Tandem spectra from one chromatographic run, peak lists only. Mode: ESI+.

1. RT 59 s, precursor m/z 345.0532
strong (>30%): 317.0543
medium (5-30%): 219.0606 271.0527 299.0479 301.0631 335.0903
weak (<5%): 70.0659 140.8138 143.9740

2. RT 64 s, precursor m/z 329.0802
strong (>30%): 301.0857 319.0936
medium (5-30%): 171.9881 219.0586 219.0833 283.0192 283.0761 285.0912 301.0305
weak (<5%): 84.9602 102.9699 189.9986 236.0426 248.2254 261.1535 267.0777 311.0692

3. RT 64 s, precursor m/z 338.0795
strong (>30%): 253.0630 271.0736 297.0527 315.0634
medium (5-30%): 113.0195 153.0663 219.0602 227.0108 245.0218 269.0576 287.0697 310.0395

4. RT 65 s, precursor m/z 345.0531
strong (>30%): 317.0519 335.0915
medium (5-30%): 84.9603 299.0485 301.0636
weak (<5%): 61.0817 90.1185 109.8700 124.0550 271.0523 303.3423

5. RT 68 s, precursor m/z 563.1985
strong (>30%): 343.0764
medium (5-30%): 219.0618 219.0867 337.0875 353.0615 371.0723 535.2029
weak (<5%): 82.9682 101.0855 257.2219

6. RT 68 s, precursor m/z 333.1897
strong (>30%): 333.1901
medium (5-30%): 208.1448 219.0703 219.0926
weak (<5%): 167.7915 215.1348 264.1338

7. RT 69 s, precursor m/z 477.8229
strong (>30%): 399.7901 439.8435
medium (5-30%): 177.9673 219.0704 219.0915 224.8844 321.8157 342.3055 421.8303 467.2555 477.8167

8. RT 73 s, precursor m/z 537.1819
strong (>30%): 343.0768
medium (5-30%): 219.0689 317.0637 325.0680 353.0605 371.0743 509.1868
weak (<5%): 66.0934 100.8740 164.0606 206.0389 382.0862

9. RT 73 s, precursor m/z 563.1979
strong (>30%): 343.0767
medium (5-30%): 217.1570 219.0877 303.3279 337.0862 353.0612 371.0696 535.2089
weak (<5%): 56.0862 70.0658 147.1714 217.1246 219.0677 219.1093 509.9439

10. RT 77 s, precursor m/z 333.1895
strong (>30%): 333.1895
medium (5-30%): 65.0688 219.0555 219.0772

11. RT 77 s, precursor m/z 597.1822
strong (>30%): 216.9983 343.0771
medium (5-30%): 303.3393 353.0603 371.0746 569.1874
weak (<5%): 81.9794 85.8929 153.0434 325.0613

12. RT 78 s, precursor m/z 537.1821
strong (>30%): 343.0770
medium (5-30%): 217.2727 303.3278 325.0671 345.0764 353.0613 509.1851
weak (<5%): 80.9940 186.1025 241.8849 265.9952 268.7838 309.0396

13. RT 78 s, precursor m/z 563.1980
strong (>30%): 343.0768
medium (5-30%): 217.1623 217.2284 217.2502 337.0876 353.0596 371.0718 535.2044
weak (<5%): 55.0415 217.1282 217.2740 303.3206 325.0665

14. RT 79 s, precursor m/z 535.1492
strong (>30%): 309.0389 343.0765 535.1439
medium (5-30%): 163.0862 212.9652 279.0464 303.3112 303.3478 341.0789 352.8003 444.0945 497.8790

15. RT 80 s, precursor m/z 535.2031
strong (>30%): 343.0762
medium (5-30%): 68.0327 185.0976 219.0730 234.8615 281.0762 282.2811 303.3286 309.0391

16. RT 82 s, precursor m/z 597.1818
strong (>30%): 343.0767
medium (5-30%): 325.0647 353.0605 371.0713 569.1885
weak (<5%): 216.9915 217.0246 219.0187 219.0823 219.1028 268.8499 303.3267 402.0006

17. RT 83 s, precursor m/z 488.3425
strong (>30%): 74.0970
medium (5-30%): 57.0706 219.0814 219.1031 303.3260

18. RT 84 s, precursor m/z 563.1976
strong (>30%): 343.0768
medium (5-30%): 217.1504 337.0876 353.0612 371.0706 535.2035
weak (<5%): 193.1338 309.0927 325.0659 327.0833

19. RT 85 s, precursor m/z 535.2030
strong (>30%): 343.0771
medium (5-30%): 73.0133 176.8745 535.2034
weak (<5%): 96.0408 115.9448 331.6686

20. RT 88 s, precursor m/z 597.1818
strong (>30%): 343.0767
medium (5-30%): 217.0179 353.0602 371.0719 569.1884
weak (<5%): 216.9900 303.3128 325.0658 327.0819 342.0821 423.0126

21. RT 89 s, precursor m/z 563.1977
strong (>30%): 343.0769
medium (5-30%): 337.0873 353.0610 371.0721 535.2042
weak (<5%): 217.1530 325.0660

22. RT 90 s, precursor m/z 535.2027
strong (>30%): 343.0765
medium (5-30%): 217.8278 303.3349 343.0293 535.2032

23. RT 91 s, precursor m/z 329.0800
strong (>30%): 301.0858 319.0966
medium (5-30%): 84.9601 283.0744 329.0812
weak (<5%): 217.9679 267.0786 285.0871 301.1856 311.0692 324.1021

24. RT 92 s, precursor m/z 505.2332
strong (>30%): 84.9602 285.1124 313.1068
medium (5-30%): 102.9706 267.1021 295.0966 303.1226 331.1180
weak (<5%): 193.1338 303.3368 313.1491 317.7393 336.1235 444.7219 477.2374

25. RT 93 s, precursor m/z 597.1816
strong (>30%): 343.0767
medium (5-30%): 353.0604 371.0716 569.1876
weak (<5%): 303.3330 325.0656

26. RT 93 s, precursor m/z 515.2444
strong (>30%): 515.2448
medium (5-30%): 219.1468 341.0811 423.2332 451.2276 469.2413 479.2231 497.2321
weak (<5%): 68.9127 91.9540 303.3091 303.3418 481.7759

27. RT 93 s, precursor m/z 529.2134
strong (>30%): 337.0875 501.2186
medium (5-30%): 70.0657 137.0707 165.1384 193.1335 218.9781 224.0031 291.0805 309.0926 360.1405 483.2091
weak (<5%): 211.1437 235.0192 289.0656 301.0849 388.1336 529.2131

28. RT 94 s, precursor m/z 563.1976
strong (>30%): 343.0765
medium (5-30%): 337.0875 353.0611 371.0706 535.2026
weak (<5%): 193.1334 217.1314 217.1569 325.0659

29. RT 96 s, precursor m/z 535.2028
strong (>30%): 343.0768
medium (5-30%): 110.0362 218.1227 303.3317 445.4980 535.2045

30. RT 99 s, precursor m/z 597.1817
strong (>30%): 343.0766
medium (5-30%): 353.0608 371.0714 569.1879
weak (<5%): 288.0714 325.0674 327.0805 342.0805

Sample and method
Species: Staphylococcus
MS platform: Q Exactive HF
Preparation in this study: Butanol extraction of culture supernatant; LC-MS/MS on Q Exactive HF.
Sample: medium: TSB
Dataset: Staphylococcus epidermidis antimicrobial peptides and heterologous BGC knockout
